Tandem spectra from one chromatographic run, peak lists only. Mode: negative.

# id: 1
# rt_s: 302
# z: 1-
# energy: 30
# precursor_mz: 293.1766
#mz|I
59.0137|2
71.0137|5
96.9598|7
220.1465|20
221.1543|68
222.1574|1
231.1748|1
236.1048|72
237.1091|2
293.1783|100
//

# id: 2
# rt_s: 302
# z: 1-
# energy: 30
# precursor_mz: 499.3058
#mz|I
437.3098|2
499.3045|100
//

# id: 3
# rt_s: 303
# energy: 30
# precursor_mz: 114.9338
#mz|I
97.9314|2
99.9255|2
114.9338|100
//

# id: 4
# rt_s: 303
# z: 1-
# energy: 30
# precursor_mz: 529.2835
#mz|I
96.9598|1
529.2806|100
//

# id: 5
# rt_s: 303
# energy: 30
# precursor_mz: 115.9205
#mz|I
99.9256|6
115.9204|100
//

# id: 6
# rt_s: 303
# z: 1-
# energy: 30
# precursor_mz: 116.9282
#mz|I
73.0293|1
99.9257|2
116.9282|100
//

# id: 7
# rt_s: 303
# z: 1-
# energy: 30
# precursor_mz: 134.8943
#mz|I
134.8675|3
134.8943|100
134.9153|1
134.9214|1
//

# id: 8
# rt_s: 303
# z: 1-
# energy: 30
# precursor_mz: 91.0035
#mz|I
44.9981|100
//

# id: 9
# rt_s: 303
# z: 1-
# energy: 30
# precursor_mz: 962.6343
#mz|I
164.0712|2
554.3467|100
555.3510|8
//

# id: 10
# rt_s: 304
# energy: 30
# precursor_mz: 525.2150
#mz|I
78.9589|15
80.9650|4
96.9599|10
116.9282|42
140.0116|3
152.9954|100
153.9990|6
171.0059|4
283.2653|1
437.2662|32
438.2695|18
479.3393|1
//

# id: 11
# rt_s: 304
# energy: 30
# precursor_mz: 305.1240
#mz|I
96.9599|5
136.0527|32
149.0605|12
155.1082|1
246.1618|1
261.1853|34
287.1642|2
305.1240|100
//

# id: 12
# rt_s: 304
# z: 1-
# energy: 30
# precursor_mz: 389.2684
#mz|I
389.1363|1
389.2681|100
389.4017|1
//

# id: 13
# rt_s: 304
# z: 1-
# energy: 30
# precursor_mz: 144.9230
#mz|I
100.9333|100
101.9334|2
116.9282|1
144.9230|2
//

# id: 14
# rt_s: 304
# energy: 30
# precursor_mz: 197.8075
#mz|I
160.8416|23
162.8388|65
197.8075|100
//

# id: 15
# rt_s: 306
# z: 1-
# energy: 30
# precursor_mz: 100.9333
#mz|I
73.0295|1
100.9333|100
//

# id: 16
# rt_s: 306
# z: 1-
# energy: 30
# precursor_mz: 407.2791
#mz|I
407.1365|1
407.2782|100
407.3916|1
407.4203|1
//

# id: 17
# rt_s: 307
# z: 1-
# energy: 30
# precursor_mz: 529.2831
#mz|I
96.9599|1
529.2814|100
//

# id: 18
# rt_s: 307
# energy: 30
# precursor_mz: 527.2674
#mz|I
96.9600|2
116.9282|1
483.2777|2
527.2665|100
//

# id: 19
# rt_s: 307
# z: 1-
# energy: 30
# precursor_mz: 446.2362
#mz|I
120.0122|100
//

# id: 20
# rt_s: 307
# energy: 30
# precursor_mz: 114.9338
#mz|I
97.9313|1
99.9256|3
114.9338|100
//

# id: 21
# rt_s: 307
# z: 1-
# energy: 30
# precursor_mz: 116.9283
#mz|I
73.0295|1
99.9255|1
116.9282|100
//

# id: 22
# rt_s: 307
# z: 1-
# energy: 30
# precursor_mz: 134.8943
#mz|I
134.8678|2
134.8943|100
134.9156|1
134.9215|1
//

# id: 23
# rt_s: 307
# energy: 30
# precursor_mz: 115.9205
#mz|I
99.9256|5
115.9204|100
//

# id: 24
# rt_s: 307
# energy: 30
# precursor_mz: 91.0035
#mz|I
44.9981|100
//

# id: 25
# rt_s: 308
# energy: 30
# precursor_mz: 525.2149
#mz|I
78.9590|14
79.9577|2
80.9651|4
96.9600|4
116.9283|23
140.0114|5
152.9955|100
153.9989|6
171.0060|3
179.0254|2
283.2620|2
407.2783|3
437.2661|31
438.2694|19
//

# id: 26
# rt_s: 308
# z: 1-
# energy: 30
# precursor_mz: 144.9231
#mz|I
100.9334|100
101.9334|2
116.9282|1
144.9228|1
//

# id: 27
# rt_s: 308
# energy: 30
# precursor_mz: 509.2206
#mz|I
78.9590|11
80.9652|12
96.9599|18
116.9281|58
140.0114|55
152.9957|11
281.2479|100
283.2646|5
305.1235|20
389.2692|11
447.2167|7
463.3363|50
474.2068|66
491.2017|9
//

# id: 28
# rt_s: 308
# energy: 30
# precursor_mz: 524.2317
#mz|I
78.9589|13
79.9574|4
116.9283|2
140.0114|5
152.9955|100
171.0061|4
179.0256|4
275.1189|6
341.1649|2
437.2664|48
478.1904|2
494.1818|4
509.2065|4
524.2309|74
//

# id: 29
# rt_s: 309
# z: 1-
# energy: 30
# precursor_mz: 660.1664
#mz|I
498.1510|2
511.1577|9
526.1814|16
527.1844|1
570.1706|100
571.1740|7
602.1611|2
//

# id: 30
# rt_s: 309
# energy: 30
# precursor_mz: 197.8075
#mz|I
151.0608|1
160.8418|22
162.8387|62
197.8075|100
//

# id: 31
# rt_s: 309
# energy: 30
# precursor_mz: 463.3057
#mz|I
96.9599|2
263.2009|1
383.2955|2
399.2908|1
401.3050|24
402.3093|1
419.3156|8
445.2955|2
463.3022|100
//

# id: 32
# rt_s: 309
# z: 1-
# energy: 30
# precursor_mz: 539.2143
#mz|I
96.9599|16
116.9279|8
152.9959|16
164.0716|4
403.2141|26
421.2562|10
429.2059|4
431.2200|57
447.2039|100
448.2064|3
465.2122|5
471.3117|11
493.2097|51
493.3526|4
//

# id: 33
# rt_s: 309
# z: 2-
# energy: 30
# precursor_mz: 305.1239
#mz|I
66.0853|1
96.9599|3
261.1851|2
305.1240|100
481.5462|1
513.2859|2
//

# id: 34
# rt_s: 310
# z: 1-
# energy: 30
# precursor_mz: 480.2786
#mz|I
89.0244|12
96.9600|100
98.9548|6
100.9335|13
116.9281|6
152.9963|7
160.9707|5
174.1001|5
183.9058|6
283.2621|10
284.2675|20
403.2493|9
435.3091|27
445.2957|7
//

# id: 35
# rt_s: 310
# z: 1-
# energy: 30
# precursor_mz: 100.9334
#mz|I
99.9257|1
100.9333|100
101.0245|1
//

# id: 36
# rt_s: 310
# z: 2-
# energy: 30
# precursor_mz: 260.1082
#mz|I
79.6857|1
96.9600|3
159.4837|1
227.2983|1
260.1083|100
423.2583|2
491.9175|1
499.7236|1
//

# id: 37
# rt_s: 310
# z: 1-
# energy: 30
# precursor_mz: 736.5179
#mz|I
81.9482|1
116.9282|1
736.5170|100
//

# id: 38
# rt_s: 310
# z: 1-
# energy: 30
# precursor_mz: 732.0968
#mz|I
99.9256|58
100.9256|1
116.9283|100
117.9362|51
118.9362|2
255.2326|2
570.1741|1
590.0871|1
652.0815|2
670.0944|2
//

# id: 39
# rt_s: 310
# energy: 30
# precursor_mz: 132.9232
#mz|I
100.9334|22
115.9204|100
116.9206|3
132.9230|42
//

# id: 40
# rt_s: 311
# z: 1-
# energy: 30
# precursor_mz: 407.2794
#mz|I
407.1362|1
407.2782|100
407.3915|1
407.4198|1
//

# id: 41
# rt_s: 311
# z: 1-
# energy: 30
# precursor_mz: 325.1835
#mz|I
87.0451|1
209.1177|3
307.1903|4
325.1836|100
//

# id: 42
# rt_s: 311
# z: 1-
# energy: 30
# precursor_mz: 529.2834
#mz|I
528.2684|1
529.0710|1
529.1126|1
529.2813|100
529.4922|1
//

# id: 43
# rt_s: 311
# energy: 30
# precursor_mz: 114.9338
#mz|I
97.9311|2
99.9256|3
114.9338|100
//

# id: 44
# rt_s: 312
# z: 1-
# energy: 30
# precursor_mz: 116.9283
#mz|I
73.0294|1
99.9256|1
116.9282|100
//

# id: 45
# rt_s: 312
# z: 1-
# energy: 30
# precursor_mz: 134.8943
#mz|I
134.8674|3
134.8943|100
134.9218|1
134.9291|1
//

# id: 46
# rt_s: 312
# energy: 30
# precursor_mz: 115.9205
#mz|I
99.9256|5
115.9204|100
//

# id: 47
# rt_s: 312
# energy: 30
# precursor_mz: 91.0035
#mz|I
44.9981|100
//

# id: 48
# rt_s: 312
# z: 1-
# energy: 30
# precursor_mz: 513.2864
#mz|I
57.0331|4
80.9650|1
96.9603|2
224.0691|2
227.2010|13
228.2044|10
308.2036|1
445.2948|1
452.2760|2
453.2798|5
513.2867|100
//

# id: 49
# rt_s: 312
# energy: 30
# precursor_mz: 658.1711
#mz|I
96.9601|2
116.9281|3
171.0061|1
496.1537|2
509.1621|10
524.1861|15
568.1759|100
569.1807|8
577.3734|4
578.3792|1
600.1697|3
//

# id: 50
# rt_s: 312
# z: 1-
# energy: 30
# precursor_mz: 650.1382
#mz|I
116.9286|1
498.1476|1
511.1584|6
526.1809|14
527.1830|1
568.1774|2
570.1708|100
571.1737|11
602.1592|3
//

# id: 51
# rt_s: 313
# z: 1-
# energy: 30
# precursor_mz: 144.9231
#mz|I
100.9333|100
101.9334|2
116.9281|1
144.9231|2
//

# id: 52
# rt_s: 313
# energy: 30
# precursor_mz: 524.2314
#mz|I
78.9588|13
79.9572|4
152.9954|100
171.0058|4
179.0255|5
192.0332|2
275.1188|6
341.1662|3
437.2660|50
478.1869|2
492.2018|2
494.1819|4
509.2072|5
524.2303|89
//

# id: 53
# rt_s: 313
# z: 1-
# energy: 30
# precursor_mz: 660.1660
#mz|I
498.1501|2
511.1578|9
525.1733|1
526.1815|15
570.1702|100
571.1739|5
602.1616|2
//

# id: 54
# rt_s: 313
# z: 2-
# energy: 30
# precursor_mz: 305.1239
#mz|I
96.9599|3
261.1848|1
305.1239|100
513.2875|2
514.2943|1
//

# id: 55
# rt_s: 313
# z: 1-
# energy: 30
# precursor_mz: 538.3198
#mz|I
78.9590|1
96.9601|1
124.0074|1
140.0116|1
152.9955|8
253.2169|1
309.2792|1
310.2827|2
432.2217|1
437.2611|1
447.2080|1
451.2832|3
478.3688|1
538.3189|100
//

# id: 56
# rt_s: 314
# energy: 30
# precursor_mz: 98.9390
#mz|I
55.0189|2
60.0687|1
71.0139|1
98.9389|100
//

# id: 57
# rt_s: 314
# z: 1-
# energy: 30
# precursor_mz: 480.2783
#mz|I
96.9599|100
100.9331|16
152.9954|11
284.2666|15
421.9626|7
435.2731|13
445.2946|7
480.2729|16
//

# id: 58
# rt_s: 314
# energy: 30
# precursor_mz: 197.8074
#mz|I
160.8417|23
162.8387|60
165.9468|2
197.8075|100
//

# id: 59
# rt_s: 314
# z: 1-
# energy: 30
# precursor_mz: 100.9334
#mz|I
73.0294|1
100.9333|100
//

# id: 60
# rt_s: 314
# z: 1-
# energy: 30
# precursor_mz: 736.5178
#mz|I
81.8371|4
116.9281|1
736.5170|100
//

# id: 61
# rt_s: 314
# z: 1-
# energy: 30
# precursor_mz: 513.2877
#mz|I
57.0330|4
80.9652|1
96.9599|2
98.9558|1
100.9334|3
116.9285|2
227.2021|3
228.2046|3
452.2764|1
453.2808|1
469.3032|1
513.2866|100
//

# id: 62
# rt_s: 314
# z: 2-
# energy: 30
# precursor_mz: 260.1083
#mz|I
72.4804|1
92.0735|1
96.9601|3
111.9389|1
146.9226|2
150.4032|1
221.8428|1
260.1082|100
268.9401|1
364.0687|1
423.2571|3
//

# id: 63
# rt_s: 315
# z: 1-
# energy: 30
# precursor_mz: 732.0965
#mz|I
99.9255|57
100.9257|2
116.9283|100
117.9362|53
118.9365|2
255.2330|2
281.2503|1
570.1684|1
590.0861|1
652.0837|1
670.0978|2
//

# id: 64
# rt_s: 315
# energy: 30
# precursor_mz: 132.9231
#mz|I
100.9334|21
115.9204|100
116.9204|3
132.9231|43
//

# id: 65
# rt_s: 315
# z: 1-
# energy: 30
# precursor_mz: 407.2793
#mz|I
363.2902|1
407.2777|100
//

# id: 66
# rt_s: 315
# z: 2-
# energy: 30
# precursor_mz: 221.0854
#mz|I
69.0345|4
71.0502|6
96.9600|66
121.0289|3
131.9079|3
147.9028|2
176.8582|11
177.0919|3
177.1281|4
212.7619|2
221.0847|100
282.2210|2
345.2096|40
346.2119|7
//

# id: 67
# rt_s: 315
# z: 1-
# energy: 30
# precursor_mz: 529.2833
#mz|I
96.9599|1
529.2814|100
//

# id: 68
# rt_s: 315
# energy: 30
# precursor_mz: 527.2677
#mz|I
80.9649|1
96.9598|2
100.9335|1
116.9282|1
152.9955|2
483.2772|12
491.3362|1
527.2664|100
//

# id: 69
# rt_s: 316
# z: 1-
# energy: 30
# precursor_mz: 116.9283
#mz|I
73.0293|1
99.9255|1
116.9282|100
//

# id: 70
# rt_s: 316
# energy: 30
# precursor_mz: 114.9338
#mz|I
97.9312|2
99.9257|3
114.9338|100
//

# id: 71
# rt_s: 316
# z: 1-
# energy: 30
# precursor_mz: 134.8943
#mz|I
134.8677|2
134.8943|100
134.9153|1
134.9213|1
//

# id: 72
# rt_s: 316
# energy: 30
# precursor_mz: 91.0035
#mz|I
44.9981|100
//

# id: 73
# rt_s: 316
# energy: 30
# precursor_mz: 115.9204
#mz|I
99.9256|5
115.9204|100
//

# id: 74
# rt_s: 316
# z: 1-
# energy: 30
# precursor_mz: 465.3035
#mz|I
96.9599|7
465.3027|100
//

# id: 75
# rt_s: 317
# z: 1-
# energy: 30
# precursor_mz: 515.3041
#mz|I
96.9602|1
116.9282|1
154.9069|1
454.1765|1
469.2919|2
515.3018|100
//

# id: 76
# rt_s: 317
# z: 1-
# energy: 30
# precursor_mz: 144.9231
#mz|I
100.9333|100
101.9335|2
144.9231|2
//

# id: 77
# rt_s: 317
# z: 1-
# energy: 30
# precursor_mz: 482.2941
#mz|I
79.0165|2
96.9594|3
100.9333|12
152.9957|14
172.9937|2
227.0321|5
245.0416|2
255.1970|2
255.2324|100
255.2668|3
256.2364|6
391.3004|2
439.3221|9
482.2993|3
//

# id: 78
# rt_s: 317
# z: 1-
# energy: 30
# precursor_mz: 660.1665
#mz|I
498.1497|2
511.1577|10
525.1767|1
526.1813|15
527.1844|1
570.1702|100
571.1738|5
602.1606|2
//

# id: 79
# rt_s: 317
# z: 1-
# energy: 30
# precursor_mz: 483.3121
#mz|I
100.9334|1
152.9954|1
255.2323|8
439.3226|1
483.3095|100
//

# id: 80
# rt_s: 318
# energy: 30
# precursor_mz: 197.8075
#mz|I
160.8418|22
162.8387|63
197.8075|100
//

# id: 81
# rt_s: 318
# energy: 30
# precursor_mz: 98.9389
#mz|I
55.0188|2
98.9390|100
//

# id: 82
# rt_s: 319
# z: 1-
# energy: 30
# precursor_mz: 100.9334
#mz|I
99.9258|1
100.9333|100
101.0243|1
//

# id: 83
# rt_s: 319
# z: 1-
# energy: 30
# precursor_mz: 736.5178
#mz|I
81.8371|4
736.5167|100
//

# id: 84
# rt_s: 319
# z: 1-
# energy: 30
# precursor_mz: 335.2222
#mz|I
59.0139|18
69.0343|16
113.0971|18
145.0510|21
155.0712|16
167.1072|93
171.1033|16
193.1225|33
195.1024|51
235.1341|20
255.2117|21
273.2219|38
317.2118|100
335.2262|67
//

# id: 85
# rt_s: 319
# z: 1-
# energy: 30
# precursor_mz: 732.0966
#mz|I
99.9255|59
100.9256|2
116.9283|100
117.9362|51
118.9360|2
153.0665|2
255.2321|4
281.2475|2
282.2505|1
389.2687|2
570.1692|1
592.1556|1
652.0825|2
670.0927|3
//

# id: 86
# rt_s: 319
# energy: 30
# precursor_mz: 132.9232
#mz|I
100.9334|25
115.9204|100
116.9205|3
132.9230|43
//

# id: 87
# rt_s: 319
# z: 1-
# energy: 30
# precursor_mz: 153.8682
#mz|I
49.9993|1
124.8857|1
153.8683|100
//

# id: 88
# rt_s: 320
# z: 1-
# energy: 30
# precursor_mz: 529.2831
#mz|I
96.9599|1
116.9282|7
483.1639|1
483.3093|1
529.2812|100
//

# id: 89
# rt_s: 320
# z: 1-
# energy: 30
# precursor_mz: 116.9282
#mz|I
99.9256|2
116.9282|100
//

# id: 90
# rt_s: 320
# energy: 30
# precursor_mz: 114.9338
#mz|I
97.9312|1
99.9256|3
114.9338|100
//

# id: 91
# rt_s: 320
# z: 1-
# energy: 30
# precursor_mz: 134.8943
#mz|I
134.8662|2
134.8943|100
134.9215|1
//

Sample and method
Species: Mus musculus
Mass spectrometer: Thermo Orbitrap Exploris 120
Run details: extract: 80% methanol-water; strain: C57BL/6J; dose: 12 mg/kg; treatment: sodium fluoride (gavage); time: 8 weeks; material: ileal contents
Study: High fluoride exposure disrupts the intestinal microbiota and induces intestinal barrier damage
